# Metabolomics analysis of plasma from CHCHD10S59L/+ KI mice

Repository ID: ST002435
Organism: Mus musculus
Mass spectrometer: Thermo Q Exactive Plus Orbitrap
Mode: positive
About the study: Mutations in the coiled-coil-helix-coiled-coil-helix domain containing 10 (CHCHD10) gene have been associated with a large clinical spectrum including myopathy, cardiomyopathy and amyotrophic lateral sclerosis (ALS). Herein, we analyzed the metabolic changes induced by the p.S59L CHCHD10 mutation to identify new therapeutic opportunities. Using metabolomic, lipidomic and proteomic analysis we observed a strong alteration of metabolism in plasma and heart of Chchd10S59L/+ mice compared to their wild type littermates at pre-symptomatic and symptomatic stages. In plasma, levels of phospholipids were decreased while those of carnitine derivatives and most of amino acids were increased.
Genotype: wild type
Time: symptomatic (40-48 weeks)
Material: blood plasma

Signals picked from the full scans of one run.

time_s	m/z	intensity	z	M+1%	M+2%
118	329.244	4.4e5	-	-	-
118	263.103	3.4e5	-	-	-
118	313.213	3.9e5	1	33	-
118	236.092	7.6e5	1	16	-
118	258.171	6.7e5	-	-	-
118	429.222	3.7e5	-	-	-
119	333.335	3.7e5	-	-	-
119	358.243	2.8e5	-	-	-
119	255.098	3.0e5	-	-	-
119	339.229	1.5e6	1	22	-
119	321.218	9.9e5	1	20	-
119	476.350	6.5e5	1	27	-
119	509.371	4.1e5	1	29	-
119	350.245	3.2e5	-	-	-
119	343.224	3.1e5	-	-	-
120	291.244	5.9e5	-	-	-
120	253.094	4.7e5	-	-	-
120	270.121	4.1e5	-	-	-
120	323.197	2.9e5	-	-	-
120	231.171	1.9e6	-	-	-
120	156.110	4.0e5	-	-	-
120	186.113	3.0e5	-	-	-
120	456.308	4.1e5	1	34	-
120	245.078	3.0e5	-	-	-
121	336.229	2.0e6	1	21	-
121	153.041	1.5e6	-	-	-
121	285.084	3.1e5	-	-	-
121	279.138	3.1e5	-	-	-
121	119.086	1.4e6	-	-	-
121	240.171	9.1e5	1	14	-
121	221.034	6.7e5	-	-	-
121	431.131	4.9e5	-	-	-
121	264.040	1.6e6	1	9	-
121	236.084	1.5e6	1	23	33
121	118.066	6.9e5	-	-	-
121	171.126	6.0e5	-	-	-
122	132.102	1.6e6	-	-	-
122	655.500	7.3e5	1	47	-
122	163.076	5.6e5	-	-	-
122	137.046	4.6e5	-	-	-
122	138.100	3.2e5	-	-	-
122	93.071	2.9e5	-	-	-
122	227.176	9.3e5	1	14	-
122	432.124	6.4e5	-	-	-
122	111.081	4.4e5	-	-	-
122	128.107	2.9e5	-	-	-
122	430.128	2.0e6	-	-	-
122	483.378	7.7e5	2	58	-
122	534.330	3.4e5	-	-	-
123	180.102	2.1e6	-	-	-
123	427.304	1.3e6	-	-	-
123	173.118	9.5e5	-	-	-
123	72.045	4.2e5	-	-	-
123	217.192	3.7e5	-	-	-
123	91.055	3.4e5	-	-	-
123	162.092	3.2e5	-	-	-
123	119.086	1.7e6	-	-	-
123	67.055	6.0e5	-	-	-
123	110.097	3.6e5	-	-	-
123	152.107	5.4e5	-	-	-
123	480.279	2.0e6	-	-	-
123	498.290	9.3e5	-	-	-
124	215.153	9.6e5	-	-	-
124	143.082	5.0e5	-	-	-
124	198.132	1.3e6	-	-	-
124	126.128	1.2e6	-	-	-
124	172.147	1.0e6	-	-	-
124	83.061	1.6e6	-	-	-
124	449.286	1.5e6	1	19	-
124	481.282	6.7e5	-	-	-
124	153.139	3.2e5	-	-	-
124	236.137	2.1e6	-	-	-
124	533.327	1.2e6	-	-	-
124	467.296	8.3e5	1	22	-
124	252.160	4.3e5	-	-	-
124	499.293	3.5e5	-	-	-
125	259.129	9.9e5	-	-	-
125	516.300	6.8e5	1	34	-
125	177.091	5.4e5	-	-	-
125	277.228	4.8e5	1	18	-
125	216.162	3.5e5	-	-	-
125	326.379	1.8e6	1	25	-
125	212.129	5.4e5	-	-	-
125	272.161	4.1e5	-	-	-
125	88.076	1.3e6	-	-	-
125	151.062	8.0e5	-	-	-
126	171.174	5.3e5	-	-	-
126	108.081	3.2e5	-	-	-
126	261.131	3.2e5	-	-	-
126	142.087	6.4e5	-	-	-
126	471.269	4.8e5	-	-	-
126	200.238	4.7e5	-	-	-
126	160.097	2.2e6	-	-	-
126	133.086	3.8e5	-	-	-
127	256.176	9.6e5	1	13	-
127	129.066	7.4e5	-	-	-
127	151.097	3.5e5	-	-	-
127	285.218	1.4e6	1	19	-
128	285.182	2.0e6	-	-	-
128	150.055	7.0e5	-	-	-
128	284.207	6.2e5	-	-	-
128	301.177	1.8e6	1	16	-
128	265.101	1.1e6	-	-	-
128	115.051	7.1e5	-	-	-
128	168.066	5.9e5	-	-	-
128	225.160	4.0e5	-	-	-
128	469.362	3.6e5	2	66	-
129	216.124	5.8e5	-	-	-
129	204.069	3.4e5	-	-	-
129	261.181	3.2e5	-	-	-
129	286.185	3.2e5	-	-	-
129	110.061	4.6e5	-	-	-
129	266.114	8.2e5	1	26	-
129	243.171	4.3e5	-	-	-
129	346.234	3.2e5	-	-	-
129	299.197	2.9e5	-	-	-
130	442.292	1.5e6	1	22	-
130	417.258	5.0e5	1	25	-
130	159.102	4.0e5	-	-	-
130	198.110	7.2e5	-	-	-
130	177.132	5.2e5	-	-	-
130	151.062	8.4e5	-	-	-
131	159.028	5.7e5	-	-	-
131	227.212	3.8e5	-	-	-
132	138.043	4.8e5	-	-	-
132	182.104	2.9e5	-	-	-
132	270.182	4.1e5	-	-	-
132	377.227	3.4e5	-	-	-
132	210.124	3.2e5	-	-	-
132	177.066	1.2e6	1	11	-
132	175.048	3.5e5	-	-	-
133	108.045	1.6e6	1	7	-
133	100.040	3.5e5	-	-	-
133	114.092	1.6e6	1	7	-
133	356.255	1.1e6	-	-	-
133	178.090	1.1e6	-	-	-
133	219.077	5.0e5	-	-	-
133	270.218	3.0e5	-	-	-
133	647.476	2.9e5	-	-	-
133	332.332	2.9e5	1	26	-
134	505.391	9.7e5	-	-	-
134	194.118	5.1e5	-	-	-
134	167.074	4.1e5	-	-	-
134	95.086	1.4e6	1	9	-
134	239.078	4.7e5	-	-	-
134	256.105	3.5e5	-	-	-
134	139.123	3.5e5	-	-	-
135	98.985	3.0e5	-	-	-
135	166.087	7.4e5	-	-	-
135	183.113	2.3e6	1	10	-
135	109.102	1.3e6	-	-	-
135	207.150	1.2e6	-	-	-
135	109.032	9.1e5	-	-	-
135	344.215	8.3e5	1	26	33
135	378.165	8.2e5	1	24	-
135	296.045	7.7e5	1	13	48
135	254.187	5.6e5	1	16	-
135	268.105	4.1e5	-	-	-
135	338.245	2.8e5	-	-	-
136	112.113	9.0e5	-	-	-
136	123.081	7.6e5	1	10	-
136	221.017	5.6e5	-	-	-
136	223.145	3.4e5	-	-	-
136	379.195	8.0e5	-	-	-
136	185.165	5.5e5	-	-	-
137	151.112	4.3e5	-	-	-
137	417.222	9.9e5	1	29	-
137	243.123	3.9e5	-	-	-
138	259.166	1.1e6	-	-	-
138	287.197	9.2e5	1	18	-
138	168.139	4.5e5	-	-	-
138	196.134	4.3e5	-	-	-
138	304.301	1.3e6	1	28	-
138	368.426	7.3e5	1	32	-
138	391.206	3.8e5	-	-	-
138	105.070	3.6e5	-	-	-
138	240.132	1.1e6	1	11	-
138	222.122	7.4e5	-	-	-
138	133.102	3.8e5	-	-	-
139	230.139	1.1e6	1	13	-
139	180.100	1.0e6	-	-	-
140	264.121	6.8e5	-	-	-
141	283.112	7.9e5	-	-	-
141	505.893	5.2e5	-	-	-
141	402.186	4.4e5	-	-	-
141	293.096	4.1e5	-	-	-
141	359.189	3.6e5	-	-	-
141	639.189	3.1e5	-	-	-
141	194.115	1.6e6	-	-	-
141	328.234	3.8e5	-	-	-
141	300.202	2.1e6	1	16	-
141	151.116	8.2e5	-	-	-
141	471.269	6.0e5	1	33	-
141	223.999	4.6e5	-	-	-
141	263.212	3.9e5	-	-	-
141	491.877	3.6e5	-	-	-
141	455.243	2.9e5	-	-	-
141	363.226	2.8e5	-	-	-
141	130.159	5.0e5	-	-	-
141	284.179	3.6e5	-	-	-
